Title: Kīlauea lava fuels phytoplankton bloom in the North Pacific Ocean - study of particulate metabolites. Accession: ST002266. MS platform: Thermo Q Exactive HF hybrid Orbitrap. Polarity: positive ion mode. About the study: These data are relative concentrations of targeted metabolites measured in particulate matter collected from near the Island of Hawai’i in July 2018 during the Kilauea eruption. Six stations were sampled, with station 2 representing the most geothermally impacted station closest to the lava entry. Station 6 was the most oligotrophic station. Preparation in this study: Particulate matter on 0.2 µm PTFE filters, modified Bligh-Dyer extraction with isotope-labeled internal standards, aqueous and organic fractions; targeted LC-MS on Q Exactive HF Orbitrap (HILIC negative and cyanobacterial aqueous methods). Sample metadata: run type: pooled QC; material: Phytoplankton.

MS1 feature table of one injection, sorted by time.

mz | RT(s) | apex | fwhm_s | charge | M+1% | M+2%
111.5380 | 404 | 5.6e4 | 27 | - | - | -
157.0859 | 404 | 4.2e4 | 7 | - | - | -
224.9714 | 404 | 3.5e4 | 39 | - | - | -
141.9835 | 404 | 7.1e4 | 5 | - | - | -
172.0378 | 404 | 5.8e4 | 117 | - | - | -
412.7965 | 404 | 3.4e4 | 5 | - | - | -
102.0274 | 405 | 6.3e4 | 9 | - | - | -
171.1015 | 405 | 3.8e4 | 5 | - | - | -
426.2699 | 406 | 9.4e4 | 3 | - | - | -
197.0199 | 406 | 4.6e4 | 3 | - | - | -
288.2168 | 406 | 3.8e4 | 3 | - | - | -
171.1012 | 406 | 3.6e4 | 3 | - | - | -
156.9906 | 407 | 3.5e5 | 5 | - | - | -
141.9835 | 407 | 8.0e4 | 3 | - | - | -
174.9990 | 407 | 3.4e4 | 8 | - | - | -
99.0141 | 407 | 5.9e4 | 5 | - | - | -
111.0206 | 408 | 8.5e5 | 4 | - | - | -
157.9874 | 408 | 3.7e4 | 86 | - | - | -
123.0458 | 408 | 1.5e5 | 2 | - | - | -
309.2537 | 408 | 3.8e4 | 3 | - | - | -
99.0140 | 409 | 4.2e4 | 3 | - | - | -
141.9836 | 409 | 7.9e4 | 3 | - | - | -
197.0198 | 409 | 5.2e4 | 3 | - | - | -
168.0162 | 409 | 5.8e5 | 565 | - | - | -
188.5634 | 409 | 2.2e5 | 2 | - | - | -
171.1015 | 409 | 3.8e4 | 12 | - | - | -
260.1494 | 410 | 4.6e4 | 31 | - | - | -
111.0236 | 410 | 3.5e4 | 6 | - | - | -
307.1176 | 411 | 8.9e4 | 3 | - | - | -
250.9879 | 411 | 3.9e4 | 69 | - | - | -
111.0206 | 412 | 8.3e5 | 2 | - | - | -
90.0089 | 412 | 3.6e4 | 12 | - | - | -
143.1067 | 412 | 3.3e4 | 32 | - | - | -
156.9907 | 413 | 3.9e5 | 8 | - | - | -
282.8567 | 413 | 4.0e4 | 31 | - | - | -
112.5198 | 413 | 4.1e4 | 2 | - | - | -
190.0582 | 413 | 3.6e4 | 12 | - | - | -
373.1278 | 413 | 3.3e4 | 29 | - | - | -
192.9764 | 414 | 3.6e4 | 100 | - | - | -
111.0206 | 414 | 8.5e5 | 3 | - | - | -
309.2538 | 414 | 5.4e4 | 4 | - | - | -
111.5376 | 414 | 3.9e4 | 5 | - | - | -
470.2964 | 414 | 1.0e5 | 3 | 1 | 33 | -
134.0903 | 415 | 5.5e4 | 3 | - | - | -
222.5714 | 415 | 6.1e4 | 8 | - | - | -
133.0841 | 415 | 4.3e4 | 3 | - | - | -
174.9990 | 415 | 4.0e4 | 6 | - | - | -
188.5634 | 415 | 1.8e5 | 1 | - | - | -
99.0141 | 416 | 5.6e4 | 9 | - | - | -
150.1278 | 416 | 3.5e4 | 123 | - | - | -
141.9836 | 416 | 9.3e4 | 8 | - | - | -
102.0422 | 416 | 6.6e4 | 36 | - | - | -
149.0234 | 417 | 3.4e5 | 13 | - | - | -
197.0202 | 417 | 5.8e4 | 8 | - | - | -
102.0274 | 417 | 5.9e4 | 9 | - | - | -
111.5381 | 417 | 4.8e4 | 4 | - | - | -
197.0201 | 418 | 6.4e4 | 3 | - | - | -
227.1278 | 418 | 5.1e4 | 3 | - | - | -
94.5459 | 419 | 1.1e5 | 3 | - | - | -
222.5720 | 419 | 5.9e4 | 4 | - | - | -
396.8016 | 419 | 5.8e4 | 3 | 2 | 57 | -
198.0010 | 420 | 3.6e4 | 11 | - | - | -
141.9836 | 420 | 7.7e4 | 4 | - | - | -
513.3247 | 420 | 3.4e4 | 3 | - | - | -
99.0141 | 421 | 6.7e4 | 2 | - | - | -
514.3225 | 421 | 1.1e5 | 2 | 1 | 26 | -
102.0260 | 421 | 6.9e4 | 10 | - | - | -
192.1383 | 422 | 8.6e4 | 6 | - | - | -
246.1701 | 422 | 3.3e4 | 3 | - | - | -
156.9907 | 422 | 3.9e5 | 9 | - | - | -
141.9835 | 422 | 9.1e4 | 3 | - | - | -
244.9574 | 422 | 7.8e4 | 13 | - | - | -
246.9544 | 422 | 6.9e4 | 5 | - | - | -
185.9647 | 422 | 6.7e4 | 6 | - | - | -
226.9912 | 422 | 3.3e4 | 12 | - | - | -
171.1015 | 423 | 3.6e4 | 10 | - | - | -
185.1161 | 423 | 3.3e4 | 10 | - | - | -
95.0497 | 424 | 4.0e5 | 12 | - | - | -
176.5537 | 424 | 4.0e4 | 4 | - | - | -
188.5635 | 424 | 2.4e5 | 12 | - | - | -
123.0459 | 424 | 1.8e5 | 21 | - | - | -
261.1098 | 424 | 6.7e4 | 3 | - | - | -
94.5463 | 424 | 1.2e5 | 8 | - | - | -
94.5470 | 424 | 9.0e4 | 2 | - | - | -
239.1279 | 424 | 6.0e4 | 3 | - | - | -
102.0274 | 424 | 6.0e4 | 5 | - | - | -
187.1264 | 424 | 3.5e4 | 14 | - | - | -
163.0754 | 425 | 7.9e4 | 5 | - | - | -
246.2429 | 425 | 7.6e4 | 7 | - | - | -
90.0089 | 425 | 3.9e4 | 10 | - | - | -
276.9334 | 425 | 3.5e4 | 128 | - | - | -
111.5378 | 426 | 4.3e4 | 11 | - | - | -
141.9835 | 426 | 7.1e4 | 3 | - | - | -
167.9821 | 426 | 4.9e4 | 117 | - | - | -
111.0206 | 426 | 7.8e5 | 5 | - | - | -
456.2749 | 426 | 2.1e5 | 3 | 1 | 23 | -
128.1072 | 426 | 3.5e4 | 26 | - | - | -
102.0411 | 427 | 8.6e4 | 7 | - | - | -
144.9940 | 427 | 3.5e4 | 5 | - | - | -
110.0283 | 427 | 3.3e4 | 17 | - | - | -
